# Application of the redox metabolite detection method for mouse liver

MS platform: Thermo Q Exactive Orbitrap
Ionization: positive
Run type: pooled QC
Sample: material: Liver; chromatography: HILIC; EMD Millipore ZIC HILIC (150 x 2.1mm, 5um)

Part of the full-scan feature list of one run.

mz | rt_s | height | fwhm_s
290.134 | 524 | 7.2e6 | 16
178.059 | 524 | 3.7e5 | 16
132.077 | 526 | 1.0e7 | 6
110.071 | 527 | 4.7e6 | 16
666.131 | 527 | 1.5e6 | 16
156.077 | 529 | 8.3e7 | 9
165.088 | 529 | 2.3e6 | 18
126.022 | 529 | 1.5e6 | 4
306.154 | 529 | 1.4e6 | 13
157.074 | 529 | 8.8e5 | 18
118.079 | 529 | 3.4e5 | 16
156.084 | 532 | 4.7e5 | 7
344.146 | 533 | 7.7e5 | 13
280.092 | 533 | 6.0e5 | 15
387.070 | 533 | 5.3e5 | 9
252.077 | 533 | 5.3e5 | 10
210.089 | 533 | 4.5e5 | 12
333.086 | 535 | 4.1e7 | 34
132.066 | 535 | 3.0e6 | 13
180.086 | 535 | 4.0e5 | 34
74.096 | 536 | 8.4e6 | 40
128.018 | 536 | 1.2e6 | 6
130.050 | 536 | 1.1e6 | 4
136.061 | 536 | 1.1e6 | 6
248.095 | 536 | 4.2e5 | 15
199.021 | 536 | 3.8e5 | 9
350.180 | 536 | 3.6e5 | 12
446.158 | 536 | 2.6e5 | 13
132.077 | 538 | 5.2e7 | 16
133.074 | 538 | 5.5e5 | 16
114.066 | 538 | 3.7e5 | 13
230.095 | 539 | 2.6e7 | 16
90.055 | 539 | 1.1e7 | 15
523.048 | 539 | 6.3e5 | 25
104.107 | 539 | 6.1e5 | 13
259.107 | 539 | 5.2e5 | 13
184.073 | 539 | 4.0e5 | 19
336.085 | 539 | 3.6e5 | 18
198.097 | 539 | 2.9e5 | 41
559.157 | 539 | 2.8e5 | 12
382.114 | 539 | 2.7e5 | 21
247.128 | 539 | 2.7e5 | 13
258.110 | 541 | 1.4e8 | 15
186.106 | 541 | 1.8e6 | 16
426.047 | 541 | 8.4e5 | 15
233.113 | 541 | 7.4e5 | 15
125.000 | 541 | 3.8e5 | 10
215.069 | 541 | 2.6e5 | 15
442.127 | 541 | 2.6e5 | 12
231.093 | 541 | 2.6e5 | 12
348.070 | 542 | 1.1e8 | 13
148.004 | 542 | 7.5e5 | 31
695.132 | 542 | 5.3e5 | 12
370.052 | 542 | 4.9e5 | 19
97.029 | 542 | 3.5e5 | 15
127.032 | 542 | 2.6e5 | 16
136.061 | 544 | 2.5e6 | 12
84.044 | 544 | 2.0e6 | 6
723.113 | 544 | 5.5e5 | 12
177.039 | 544 | 4.6e5 | 21
598.099 | 544 | 4.3e5 | 13
129.066 | 545 | 1.3e6 | 18
348.047 | 545 | 6.8e5 | 15
126.017 | 545 | 5.6e5 | 9
348.052 | 545 | 5.5e5 | 13
90.055 | 546 | 3.7e6 | 9
170.058 | 546 | 9.8e5 | 13
376.050 | 546 | 6.6e5 | 19
147.070 | 546 | 5.6e5 | 6
751.094 | 546 | 4.9e5 | 15
126.022 | 548 | 7.2e7 | 19
251.036 | 548 | 3.9e6 | 16
147.082 | 548 | 5.7e5 | 16
167.048 | 548 | 5.0e5 | 18
143.048 | 548 | 3.9e5 | 18
501.066 | 549 | 1.4e6 | 16
171.076 | 549 | 8.1e5 | 18
147.071 | 549 | 7.7e5 | 7
626.079 | 549 | 7.6e5 | 18
147.071 | 549 | 7.3e5 | 13
127.021 | 549 | 6.4e5 | 19
108.011 | 549 | 6.3e5 | 18
130.046 | 549 | 5.8e5 | 7
127.019 | 549 | 2.8e5 | 18
775.072 | 549 | 2.8e5 | 22
221.110 | 549 | 2.7e5 | 19
146.092 | 551 | 4.5e6 | 7
84.044 | 551 | 3.6e6 | 9
101.071 | 551 | 9.9e5 | 18
773.076 | 551 | 8.0e5 | 22
126.026 | 551 | 3.1e5 | 22
147.076 | 552 | 9.8e7 | 19
74.096 | 552 | 9.0e6 | 10
148.073 | 552 | 7.4e5 | 18
345.077 | 552 | 3.9e5 | 15
131.047 | 552 | 3.5e5 | 9
110.027 | 552 | 2.8e5 | 16
130.050 | 554 | 8.2e7 | 19
84.044 | 554 | 3.5e6 | 9
114.091 | 554 | 8.4e5 | 38
